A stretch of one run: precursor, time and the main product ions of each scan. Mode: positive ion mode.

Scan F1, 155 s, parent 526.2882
[
[89.0605,20]
[133.0844,24]
[167.9794,23]
[177.1106,33]
[184.0735,83]
[185.0727,28]
[186.0736,26]
[327.2024,111]
[343.3159,18]
[406.1882,106]
[465.2332,481]
[508.3620,72]
[509.4085,42]
[526.2865,1000]
]

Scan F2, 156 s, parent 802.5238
[
[459.2162,371]
[477.2294,94]
[482.3241,65]
[520.2701,834]
[538.2755,42]
[741.4660,373]
[802.5216,1000]
]

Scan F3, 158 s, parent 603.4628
[
[321.2089,1000]
[339.2204,143]
[603.4625,665]
]

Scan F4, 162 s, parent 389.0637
[
[116.9679,285]
[134.9783,51]
[195.0361,1000]
[371.0543,185]
[389.0613,55]
]

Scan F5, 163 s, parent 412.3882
[
[59.0632,801]
[100.1131,285]
[163.1138,46]
[217.0163,276]
[218.0211,356]
[293.0039,56]
[311.0274,39]
[352.0342,50]
[352.2342,67]
[353.2427,50]
[353.2648,71]
[371.2182,69]
[377.2397,43]
[412.3890,1000]
]

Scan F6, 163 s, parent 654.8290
[
[337.0224,61]
[393.0849,56]
[469.1169,33]
[525.1793,153]
[526.1830,34]
[581.2418,550]
[582.2444,176]
[637.3032,1000]
[638.3079,494]
]

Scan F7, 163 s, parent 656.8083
[
[393.0891,44]
[525.1815,61]
[526.1919,38]
[527.1908,79]
[581.2425,152]
[582.2406,82]
[583.2490,369]
[584.2483,54]
[637.3060,341]
[639.3077,1000]
[640.3132,119]
[654.3345,45]
[656.8058,74]
]

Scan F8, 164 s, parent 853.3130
[
[217.0181,286]
[659.2830,580]
[853.3125,1000]
]

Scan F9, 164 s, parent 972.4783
[
[581.2415,218]
[637.3038,1000]
[654.3319,274]
[659.2852,37]
[972.4871,189]
]

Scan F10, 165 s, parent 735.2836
[
[146.8730,22]
[232.9848,50]
[324.9060,53]
[342.9214,32]
[405.1845,23]
[427.0108,689]
[445.0201,130]
[541.2492,97]
[625.4581,26]
[675.4713,27]
[677.4461,23]
[717.2599,21]
[735.2771,1000]
]

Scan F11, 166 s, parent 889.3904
[
[59.0619,52]
[195.0356,262]
[253.0891,1000]
[695.3585,258]
[831.3160,31]
[871.5522,31]
[889.3824,265]
]

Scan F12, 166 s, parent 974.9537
[
[581.2267,54]
[581.2476,145]
[637.2974,1000]
[638.3078,95]
[643.3954,46]
[644.3121,49]
[654.3217,294]
[659.2864,659]
[660.2675,35]
[704.5150,56]
[974.9564,483]
]

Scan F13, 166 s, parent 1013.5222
[
[353.2447,203]
[376.3135,356]
[377.3250,311]
[581.2438,295]
[637.3004,1000]
[638.3016,265]
[659.2918,179]
[683.3655,301]
[695.3867,207]
[705.0707,232]
[705.5258,310]
[736.3928,379]
[736.4213,308]
[1013.5278,482]
]

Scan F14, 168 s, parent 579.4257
[
[89.0617,42]
[133.0860,84]
[177.1124,48]
[195.0371,20]
[221.1393,29]
[309.1964,24]
[313.3121,33]
[347.2266,19]
[385.2166,37]
[450.2762,23]
[458.7888,47]
[519.2593,38]
[570.9131,279]
[579.4257,1000]
]

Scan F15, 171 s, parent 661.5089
[
[353.2416,1000]
[541.2531,40]
[661.5148,155]
]

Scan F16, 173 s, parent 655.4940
[
[347.2262,652]
[365.2325,49]
[525.1858,45]
[526.1816,63]
[581.2414,52]
[582.2477,369]
[638.3066,1000]
[655.4968,391]
]

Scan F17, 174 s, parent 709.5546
[
[353.2541,1000]
[379.2799,526]
[427.0061,64]
[518.3871,32]
[700.9252,32]
]

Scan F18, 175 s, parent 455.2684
[
[321.2102,533]
[335.2239,1000]
[339.2156,74]
[353.2352,193]
[395.2476,303]
[455.2653,331]
]

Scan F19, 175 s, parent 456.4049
[
[83.0875,80]
[100.1117,1000]
[292.0252,75]
[321.1985,75]
[321.2240,58]
[322.2135,254]
[335.2247,216]
[336.2324,601]
[340.2235,59]
[353.2329,38]
[354.2448,97]
[396.2510,192]
[397.2533,40]
[456.4045,441]
]

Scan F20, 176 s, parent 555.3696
[
[122.0716,250]
[207.0309,41]
[223.0621,55]
[224.0632,49]
[268.0014,47]
[355.0683,101]
[356.0691,156]
[371.0975,70]
[372.1008,227]
[434.3058,301]
[451.2012,103]
[469.2151,43]
[497.2758,90]
[555.3694,1000]
]

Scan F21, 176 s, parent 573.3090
[
[195.0361,158]
[217.0165,1000]
[379.2815,169]
[573.3108,279]
]

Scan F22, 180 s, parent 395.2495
[
[88.0756,41]
[195.0346,64]
[201.0425,207]
[321.2081,127]
[335.2249,1000]
[336.2278,51]
[353.2388,156]
[378.2722,37]
]

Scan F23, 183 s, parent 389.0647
[
[116.9678,302]
[134.9783,44]
[195.0360,1000]
[371.0540,184]
[389.0645,61]
]

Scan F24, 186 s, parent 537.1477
[
[195.0373,351]
[238.9993,274]
[256.9568,126]
[281.0432,231]
[282.0466,306]
[282.0585,132]
[355.0786,260]
[371.1058,522]
[373.2460,980]
[379.2608,767]
[432.9645,328]
[455.2426,147]
[477.2489,1000]
[504.1089,619]
]

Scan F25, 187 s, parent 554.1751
[
[207.0329,108]
[223.0635,282]
[266.9996,204]
[281.0510,238]
[285.0114,35]
[297.0812,79]
[341.0191,33]
[355.0694,854]
[371.1018,1000]
[519.1451,57]
[537.1520,88]
[554.1758,191]
]

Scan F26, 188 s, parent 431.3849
[
[81.0723,33]
[116.9686,189]
[134.9792,31]
[149.1382,38]
[163.1485,40]
[173.1337,70]
[195.0356,743]
[228.1958,97]
[237.0838,1000]
[244.1902,145]
[312.2967,104]
[373.2434,220]
[386.3353,33]
[431.3867,656]
]

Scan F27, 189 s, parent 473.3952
[
[88.0766,751]
[116.9652,136]
[134.9755,39]
[195.0356,871]
[228.1950,75]
[237.0818,200]
[279.0173,43]
[279.0924,286]
[293.1786,73]
[340.2924,31]
[367.1870,33]
[388.2209,84]
[413.2608,112]
[473.3915,1000]
]

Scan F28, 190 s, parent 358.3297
[
[60.0462,43]
[152.0620,72]
[196.9183,52]
[256.9640,90]
[282.2776,153]
[296.3315,80]
[300.2874,175]
[340.3204,34]
[341.0933,1000]
[341.1921,32]
[358.3314,557]
]

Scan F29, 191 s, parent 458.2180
[
[81.0684,61]
[100.1162,99]
[283.2662,57]
[327.3170,62]
[338.2137,102]
[339.2875,78]
[395.3451,135]
[423.3301,53]
[440.2297,72]
[441.2629,72]
[441.3089,54]
[441.3401,101]
[441.3726,72]
[458.2184,1000]
]

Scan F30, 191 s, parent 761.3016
[
[184.0729,62]
[232.9838,36]
[324.9073,66]
[373.2383,23]
[427.0133,696]
[427.0609,22]
[445.0226,139]
[567.2692,165]
[761.2976,1000]
]

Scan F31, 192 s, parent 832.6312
[
[184.0733,166]
[339.2846,45]
[637.4875,55]
[655.4982,72]
[673.4761,46]
[673.5133,76]
[733.5506,47]
[772.4770,55]
[778.5056,68]
[796.5044,126]
[796.5412,77]
[814.5331,670]
[815.6111,85]
[832.6321,1000]
]

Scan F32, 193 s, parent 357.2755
[
[59.0641,35]
[176.9512,14]
[217.0112,36]
[269.0013,35]
[271.1967,27]
[298.3139,65]
[338.9837,20]
[339.2982,50]
[339.3743,40]
[340.3597,20]
[357.2755,1000]
]

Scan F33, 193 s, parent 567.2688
[
[195.0399,35]
[217.0202,13]
[232.9832,165]
[251.0074,23]
[330.9569,16]
[373.1926,17]
[373.2407,295]
[465.1687,25]
[507.0680,13]
[507.2544,51]
[509.1788,20]
[509.2837,60]
[549.3702,14]
[567.2697,1000]
]

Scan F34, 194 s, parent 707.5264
[
[253.2481,72]
[253.2618,69]
[254.2552,96]
[327.2902,442]
[328.2926,497]
[345.2992,855]
[346.3022,1000]
[362.3307,471]
[363.3329,513]
[373.2438,204]
[423.2593,38]
[689.4837,48]
]

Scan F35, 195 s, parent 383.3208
[
[323.2272,1000]
[324.2268,39]
[341.2354,206]
]

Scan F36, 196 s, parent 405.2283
[
[59.0615,31]
[116.9662,124]
[149.0220,35]
[195.0369,244]
[207.0360,24]
[323.2170,44]
[323.2620,30]
[327.2888,37]
[328.2894,45]
[341.2396,89]
[345.2175,78]
[370.3167,24]
[388.3161,27]
[405.2300,1000]
]

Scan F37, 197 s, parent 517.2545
[
[146.8711,26]
[148.8889,70]
[232.9831,274]
[250.9946,92]
[253.1225,18]
[323.1890,15]
[397.2309,57]
[457.0132,12]
[457.2606,12]
[457.3011,35]
[482.3537,18]
[487.0673,18]
[499.3349,37]
[517.2540,1000]
]

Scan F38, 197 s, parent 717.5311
[
[184.0718,22]
[217.0155,59]
[239.0025,78]
[373.2103,22]
[373.2441,698]
[391.2476,55]
[433.0346,123]
[657.4976,147]
[657.5331,55]
[682.4675,30]
[717.5334,1000]
]

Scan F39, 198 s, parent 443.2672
[
[309.2105,582]
[323.2252,1000]
[327.2180,84]
[341.2344,178]
[383.2487,330]
[443.2675,586]
]

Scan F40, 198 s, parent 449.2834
[
[59.0631,64]
[104.9944,154]
[195.0379,90]
[315.2221,126]
[367.2814,1000]
[367.3064,116]
[389.2639,264]
[449.2891,337]
]

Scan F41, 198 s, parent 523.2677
[
[116.9706,48]
[184.0788,112]
[195.0331,139]
[196.0393,62]
[217.0157,317]
[239.0000,1000]
[323.2316,40]
[329.2540,140]
[463.2056,71]
[523.2689,315]
]

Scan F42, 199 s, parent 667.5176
[
[195.0355,53]
[217.0158,11]
[309.2094,120]
[323.1242,26]
[323.2255,287]
[327.2251,23]
[341.2377,33]
[367.2817,20]
[383.2481,73]
[415.2729,16]
[473.1148,17]
[563.2475,31]
[607.4927,181]
[667.5165,1000]
]

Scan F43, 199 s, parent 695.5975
[
[195.0392,32]
[217.0183,110]
[329.2328,68]
[350.2385,38]
[350.3045,43]
[351.3091,1000]
[411.0420,184]
[580.5370,232]
[695.6021,177]
]

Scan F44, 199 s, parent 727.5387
[
[309.2097,216]
[323.2222,100]
[341.2333,45]
[383.2515,89]
[441.9832,56]
[442.9920,73]
[443.2658,257]
[607.4838,48]
[607.5033,84]
[653.4849,34]
[667.5182,1000]
]

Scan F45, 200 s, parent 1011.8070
[
[635.5171,34]
[667.5170,1000]
[667.5701,40]
[727.2526,43]
[727.5265,108]
[727.5641,34]
[1011.8133,688]
]

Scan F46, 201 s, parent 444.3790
[
[59.0628,847]
[100.1127,154]
[310.2141,46]
[323.2262,26]
[324.2304,75]
[444.3802,1000]
]

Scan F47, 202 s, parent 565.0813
[
[116.9673,35]
[195.0359,255]
[268.9494,37]
[310.9951,45]
[329.0051,135]
[353.0400,43]
[371.0550,1000]
[507.2312,34]
[547.3425,39]
[565.0809,83]
]

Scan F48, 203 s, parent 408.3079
[
[81.0191,184]
[94.0267,68]
[149.0219,202]
[164.1041,90]
[178.1184,93]
[192.1362,86]
[206.1501,100]
[220.1675,93]
[221.1744,849]
[250.1772,1000]
[266.1699,278]
[349.2404,471]
[362.3046,264]
[408.3029,793]
]

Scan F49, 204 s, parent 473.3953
[
[88.0766,573]
[116.9669,127]
[195.0361,858]
[237.0837,146]
[279.0931,319]
[349.2369,57]
[353.2352,1000]
[353.2650,88]
[355.2583,138]
[371.2405,88]
[371.2599,61]
[399.1750,61]
[413.2551,140]
[473.3929,579]
]

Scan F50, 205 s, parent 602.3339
[
[195.0360,221]
[217.0175,491]
[221.1740,282]
[232.9805,78]
[250.1787,290]
[266.1711,119]
[362.3028,131]
[408.3084,399]
[464.2801,50]
[464.2964,50]
[542.3300,66]
[543.2684,1000]
[544.2734,256]
[602.3315,666]
]

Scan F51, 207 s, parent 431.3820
[
[116.9677,213]
[134.9786,51]
[195.0355,763]
[237.0821,1000]
[312.2917,32]
[349.2395,64]
[371.2324,121]
[389.2338,33]
[431.3844,207]
]

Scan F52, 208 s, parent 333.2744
[
[91.0611,8]
[92.0584,40]
[116.9678,36]
[139.1227,84]
[149.0582,71]
[150.0684,41]
[290.9164,57]
[333.2732,1000]
]

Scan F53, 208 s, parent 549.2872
[
[195.0361,179]
[217.0188,284]
[238.9982,930]
[349.2429,175]
[354.1284,41]
[355.2355,81]
[355.2589,650]
[355.3797,149]
[389.2239,43]
[431.2469,60]
[489.2596,119]
[489.2960,159]
[532.3459,66]
[549.2842,1000]
]

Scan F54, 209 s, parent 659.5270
[
[133.0852,33]
[349.2418,1000]
[367.2502,162]
[650.9598,81]
]

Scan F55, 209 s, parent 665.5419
[
[133.0878,49]
[195.0374,58]
[349.2376,39]
[355.2585,1000]
[605.1737,49]
[656.9075,53]
[665.5378,218]
]

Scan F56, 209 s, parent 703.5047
[
[133.0865,98]
[177.1098,63]
[184.0722,124]
[195.0318,73]
[195.0450,32]
[393.0242,29]
[393.2676,40]
[641.2335,60]
[643.2346,26]
[643.4493,26]
[643.5560,34]
[694.9741,27]
[695.0037,118]
[703.5082,1000]
]

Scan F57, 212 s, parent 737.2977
[
[232.9843,36]
[324.9079,62]
[427.0108,808]
[445.0212,177]
[737.2990,1000]
]

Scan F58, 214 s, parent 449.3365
[
[59.0628,1000]
[195.0359,182]
[244.8231,52]
[254.9992,185]
[346.9382,37]
[349.2397,83]
[350.0656,38]
[388.2747,40]
[389.2673,40]
[431.0363,56]
[449.3382,745]
]

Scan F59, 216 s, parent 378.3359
[
[100.1120,81]
[201.0474,120]
[256.9682,113]
[257.9702,111]
[279.0932,1000]
[337.2402,36]
[343.3073,96]
[361.3099,53]
[378.3371,414]
]

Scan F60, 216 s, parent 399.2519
[
[59.0623,82]
[173.0956,38]
[180.9759,27]
[199.0779,45]
[256.9655,160]
[296.2951,47]
[299.1637,115]
[312.3238,40]
[338.9672,314]
[339.0233,37]
[356.9825,38]
[381.3149,122]
[382.3605,31]
[399.2544,1000]
]

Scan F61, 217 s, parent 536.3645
[
[100.1136,27]
[147.0673,19]
[195.0351,65]
[281.0512,150]
[342.0856,19]
[342.3711,60]
[364.3425,20]
[364.3640,20]
[395.3529,549]
[415.0262,18]
[503.1030,61]
[518.3547,124]
[519.1248,68]
[536.3693,1000]
]

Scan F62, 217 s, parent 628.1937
[
[207.0301,90]
[223.0640,244]
[241.0722,58]
[267.0002,213]
[281.0522,172]
[297.0795,88]
[341.0146,228]
[355.0703,944]
[371.0997,1000]
[429.0891,218]
[445.1231,318]
[593.1441,41]
[611.1826,43]
[628.1929,544]
]

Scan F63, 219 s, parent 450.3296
[
[59.0627,39]
[116.9685,161]
[134.9774,31]
[195.0359,1000]
[256.3001,369]
[390.2299,36]
[450.3296,182]
]

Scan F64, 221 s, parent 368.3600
[
[59.0625,1000]
[149.0233,55]
[195.0374,52]
[307.9813,71]
[309.2774,36]
[351.2185,38]
[351.2892,32]
[351.3282,39]
]

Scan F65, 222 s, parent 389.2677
[
[116.9679,307]
[134.9780,45]
[149.0236,48]
[195.0360,1000]
[371.0544,207]
]

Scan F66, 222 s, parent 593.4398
[
[89.0607,45]
[133.0861,61]
[177.1130,51]
[195.0367,115]
[217.0192,51]
[221.1371,36]
[256.3028,39]
[284.2946,49]
[399.2431,59]
[399.2578,47]
[533.2452,419]
[551.2563,88]
[584.9257,288]
[593.4448,1000]
]

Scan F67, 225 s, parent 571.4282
[
[89.0592,68]
[116.9673,62]
[133.0887,95]
[177.1127,110]
[195.0364,439]
[221.1391,27]
[235.0809,27]
[371.0497,50]
[371.2173,87]
[372.2295,45]
[389.0633,21]
[554.4362,25]
[562.9193,239]
[571.4294,1000]
]

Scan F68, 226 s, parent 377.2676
[
[57.0729,46]
[149.0235,570]
[167.0301,126]
[214.9541,43]
[250.2630,65]
[256.9649,639]
[267.2701,93]
[268.2709,157]
[274.9732,83]
[279.1595,78]
[285.2768,54]
[286.2806,45]
[342.3076,1000]
[360.3175,500]
]

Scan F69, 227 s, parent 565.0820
[
[116.9706,48]
[195.0342,248]
[310.9956,68]
[329.0078,166]
[353.0428,79]
[371.0547,1000]
[565.0888,31]
]

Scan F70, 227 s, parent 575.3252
[
[217.0179,1000]
[381.2763,107]
[381.3045,85]
]

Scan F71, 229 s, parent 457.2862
[
[232.9819,38]
[289.0966,127]
[314.9875,42]
[323.2270,226]
[337.2412,65]
[341.2358,47]
[345.1612,298]
[396.9938,88]
[397.2608,39]
[401.2236,818]
[457.2867,1000]
]

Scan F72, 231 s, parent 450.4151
[
[59.0622,79]
[89.0600,100]
[116.9681,65]
[133.0855,49]
[151.0971,177]
[195.0355,371]
[256.2978,139]
[285.2787,35]
[347.3152,1000]
[433.3872,331]
[450.4113,297]
]

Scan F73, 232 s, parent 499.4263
[
[59.0624,285]
[116.9660,41]
[217.0208,56]
[328.2929,167]
[345.9393,53]
[372.9586,92]
[373.9700,178]
[373.9900,61]
[378.9941,19]
[392.0023,75]
[439.2662,40]
[464.0966,41]
[497.8228,42]
[499.4247,1000]
]

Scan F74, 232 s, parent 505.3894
[
[71.0921,60]
[89.0608,98]
[133.0844,145]
[155.0986,111]
[177.1126,131]
[195.0376,137]
[322.9217,56]
[324.9512,57]
[445.2566,182]
[459.2805,112]
[488.3130,52]
[496.8702,461]
[503.3022,70]
[505.3885,1000]
]

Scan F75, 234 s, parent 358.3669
[
[70.0658,10]
[88.0775,16]
[152.0622,10]
[229.0426,16]
[256.9657,35]
[274.9717,11]
[313.3318,33]
[340.3568,40]
[341.0925,298]
[358.3678,1000]
]

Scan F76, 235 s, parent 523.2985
[
[91.0552,215]
[117.0715,717]
[184.0741,447]
[195.0369,280]
[221.1380,772]
[311.3074,190]
[325.1963,439]
[365.2411,123]
[403.2175,302]
[441.2851,135]
[463.1266,139]
[463.2715,139]
[463.2986,339]
[523.3044,1000]
]

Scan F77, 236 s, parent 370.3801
[
[59.0630,923]
[88.0789,63]
[91.0520,37]
[254.2843,61]
[312.3275,360]
[325.3335,69]
[335.3238,70]
[352.3687,144]
[353.2568,54]
[353.3390,217]
[370.3803,1000]
]

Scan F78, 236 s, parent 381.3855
[
[110.0598,170]
[172.9395,169]
[200.9704,96]
[214.9569,79]
[238.9969,209]
[260.9535,174]
[270.3195,89]
[319.3026,96]
[321.0096,121]
[321.2094,206]
[336.3333,235]
[348.3246,974]
[363.3051,180]
[381.3810,1000]
]

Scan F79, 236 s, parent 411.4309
[
[100.1149,48]
[149.0242,82]
[150.0294,67]
[217.0179,339]
[293.0001,34]
[312.3241,1000]
[333.2094,31]
[351.1762,48]
]

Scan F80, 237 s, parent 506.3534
[
[116.9677,173]
[195.0350,1000]
[237.0867,91]
[312.3251,36]
[506.3541,215]
]

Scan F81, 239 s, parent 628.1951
[
[207.0311,57]
[223.0624,261]
[241.0735,31]
[266.9983,180]
[281.0503,190]
[297.0820,89]
[341.0176,172]
[355.0691,918]
[371.1010,1000]
[429.0876,152]
[445.1172,294]
[593.1527,72]
[611.1664,41]
[628.1922,520]
]

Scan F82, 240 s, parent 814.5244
[
[184.0728,44]
[339.2881,29]
[341.3058,17]
[475.3387,15]
[477.3530,14]
[517.3925,12]
[629.5403,9]
[637.4785,57]
[655.4964,73]
[673.4989,152]
[735.4588,12]
[778.4991,47]
[796.5137,109]
[814.5233,1000]
]

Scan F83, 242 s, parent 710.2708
[
[89.0627,10]
[100.1129,261]
[135.0652,24]
[177.1109,9]
[221.1334,20]
[537.0150,32]
[537.0340,16]
[599.0465,36]
[615.0768,17]
[650.2928,37]
[675.1047,13]
[693.4271,13]
[701.4506,35]
[710.2709,1000]
]

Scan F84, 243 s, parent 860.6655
[
[133.0855,13]
[177.1144,16]
[184.0730,34]
[341.3374,14]
[657.4996,10]
[675.5151,12]
[755.5753,12]
[824.4864,29]
[824.5641,15]
[842.5052,21]
[842.5928,108]
[843.5866,10]
[843.6459,79]
[860.6641,1000]
]

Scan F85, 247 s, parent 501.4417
[
[59.0631,338]
[111.0918,1000]
[321.2128,63]
[381.2358,49]
[413.2618,122]
[441.3337,344]
[466.2889,54]
[501.4369,664]
]

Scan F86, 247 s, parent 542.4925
[
[100.1125,373]
[133.0842,68]
[225.0071,394]
[237.0389,72]
[243.0138,77]
[253.0377,174]
[328.2101,69]
[495.3042,67]
[499.2966,98]
[507.3320,1000]
[525.3463,78]
[525.3771,88]
[525.4089,69]
[542.4930,910]
]

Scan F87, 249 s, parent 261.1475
[
[98.9751,1000]
[99.9746,80]
[99.9792,256]
[140.0007,247]
[141.0050,168]
[149.0237,87]
[158.9952,230]
[159.0117,89]
[159.0384,134]
[160.0012,213]
[160.0352,90]
[177.0422,94]
[201.0678,151]
[243.0433,83]
]

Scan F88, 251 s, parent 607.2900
[
[217.0178,474]
[301.1425,44]
[413.2648,1000]
[607.2968,363]
]

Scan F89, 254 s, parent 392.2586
[
[71.0874,37]
[149.0240,1000]
[150.0271,512]
[167.0341,132]
[168.0374,73]
[279.1598,32]
[280.1631,63]
]

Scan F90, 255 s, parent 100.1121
[
[53.0413,41]
[55.0572,1000]
[83.0873,699]
[100.1139,543]
]

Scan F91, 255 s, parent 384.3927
[
[59.0626,801]
[85.0669,179]
[288.9363,53]
[326.3410,344]
[366.3236,35]
[366.3763,80]
[367.2665,65]
[367.3582,70]
[384.3922,1000]
]

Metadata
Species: Homo sapiens
Strain: Huh-7
Method: positive mode QTOF
Material: cultured liver cells
Title: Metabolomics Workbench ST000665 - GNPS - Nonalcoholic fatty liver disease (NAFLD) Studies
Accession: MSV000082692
